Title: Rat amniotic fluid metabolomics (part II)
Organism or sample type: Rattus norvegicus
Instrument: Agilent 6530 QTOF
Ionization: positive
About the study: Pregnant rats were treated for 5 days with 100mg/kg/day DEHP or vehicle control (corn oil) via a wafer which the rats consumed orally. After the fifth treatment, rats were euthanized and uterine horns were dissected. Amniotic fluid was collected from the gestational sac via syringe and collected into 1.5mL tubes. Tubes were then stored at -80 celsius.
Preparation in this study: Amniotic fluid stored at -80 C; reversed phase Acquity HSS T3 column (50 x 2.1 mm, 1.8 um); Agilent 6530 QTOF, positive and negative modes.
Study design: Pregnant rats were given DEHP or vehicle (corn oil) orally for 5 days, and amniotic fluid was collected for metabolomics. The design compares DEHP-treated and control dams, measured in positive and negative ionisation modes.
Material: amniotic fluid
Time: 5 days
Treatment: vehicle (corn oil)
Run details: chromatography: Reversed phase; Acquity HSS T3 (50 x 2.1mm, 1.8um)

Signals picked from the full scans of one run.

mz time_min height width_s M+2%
462.611 2.46 3.0e3 7 -
562.161 2.46 2.6e3 7 -
775.159 2.46 2.1e3 8 -
107.017 2.47 6.9e3 8 -
584.146 2.47 5.5e3 7 -
542.159 2.47 3.8e3 7 -
538.160 2.47 2.7e3 7 -
484.594 2.47 2.4e3 7 -
759.186 2.48 5.0e3 8 28
320.062 2.50 7.7e3 4 -
298.081 2.51 4.4e3 7 -
237.052 2.52 8.2e3 6 -
123.002 2.53 2.3e3 12 -
157.968 2.54 3.3e3 3 -
72.053 2.55 5.6e3 4 -
126.948 2.55 3.5e3 3 -
133.071 2.55 2.8e3 5 -
178.087 2.55 2.4e3 12 -
118.054 2.56 8.9e3 5 -
182.950 2.56 3.3e3 5 -
265.120 2.56 3.2e3 3 -
109.977 2.56 2.7e3 5 -
166.980 2.57 4.3e3 2 -
202.111 2.57 3.7e3 3 -
175.114 2.64 3.3e3 5 -
118.085 2.65 9.0e3 53 -
133.099 2.65 2.8e3 2 -
130.081 2.65 2.2e3 6 -
202.138 2.65 5.2e3 2 -
126.976 2.65 4.2e3 5 -
110.004 2.65 3.1e3 2 -
117.051 2.65 2.1e3 3 -
116.065 2.66 4.6e3 3 -
243.092 2.66 2.2e3 4 -
227.103 2.69 2.5e3 7 -
195.107 2.69 2.3e3 5 -
152.057 2.69 2.1e3 5 -
178.121 2.70 2.3e3 23 -
133.104 2.70 2.9e3 36 -
140.068 2.71 2.6e3 17 -
182.985 2.72 4.6e3 36 -
174.991 2.72 2.1e3 26 -
141.026 2.74 3.8e3 4 -
327.049 2.74 3.6e3 9 -
142.963 2.74 3.5e3 8 -
117.055 2.74 3.5e3 6 -
147.112 2.74 2.7e3 22 -
161.538 2.75 1.1e4 7 -
254.136 2.75 7.9e3 6 -
167.010 2.75 5.3e3 8 -
243.096 2.75 3.2e3 5 -
496.225 2.75 2.2e3 5 -
116.070 2.75 4.7e3 140 -
72.081 2.76 5.5e3 52 -
157.082 2.76 2.3e3 7 -
168.064 2.77 4.8e3 8 -
227.655 2.77 4.0e3 15 -
211.105 2.79 2.9e3 9 -
145.044 2.79 2.2e3 10 -
250.093 2.80 1.3e4 4 -
923.014 2.80 2.1e3 61 -
169.095 2.80 6.4e3 8 -
126.981 2.81 4.8e3 22 -
199.106 2.82 4.8e3 9 -
158.003 2.82 4.8e3 18 -
97.970 2.82 3.2e3 54 -
167.018 2.85 5.2e3 8 -
310.128 2.86 3.3e3 8 -
194.117 2.87 4.0e3 36 -
203.028 2.87 2.5e3 5 -
61.008 2.87 2.3e3 6 -
203.033 2.88 2.3e3 6 -
227.136 2.90 2.5e3 4 -
267.078 2.90 4.9e3 6 -
187.040 2.90 2.9e3 7 -
486.188 2.92 2.7e3 2 -
182.079 2.92 2.4e3 19 -
180.063 2.94 2.6e3 12 -
227.138 2.95 4.0e3 4 -
211.562 2.95 2.7e3 5 -
129.639 2.95 3.0e3 9 -
144.101 2.98 2.4e3 8 -
326.145 2.99 3.4e3 5 -
651.174 3.00 3.8e3 5 -
223.112 3.00 2.5e3 7 -
130.083 3.00 2.2e3 5 -
188.568 3.00 3.7e3 7 -
283.122 3.01 7.6e3 6 9
262.127 3.03 2.2e3 6 -
227.104 3.05 2.7e3 4 -
171.063 3.06 4.4e3 6 -
126.982 3.06 4.1e3 13 -
468.195 3.06 3.1e3 5 -
158.003 3.08 4.2e3 15 -
258.211 3.10 2.2e3 10 -
250.165 3.10 6.5e3 6 -
419.183 3.12 5.1e3 6 -
100.112 3.15 4.2e3 6 -
147.115 3.15 2.9e3 8 -
263.198 3.16 3.0e3 5 -
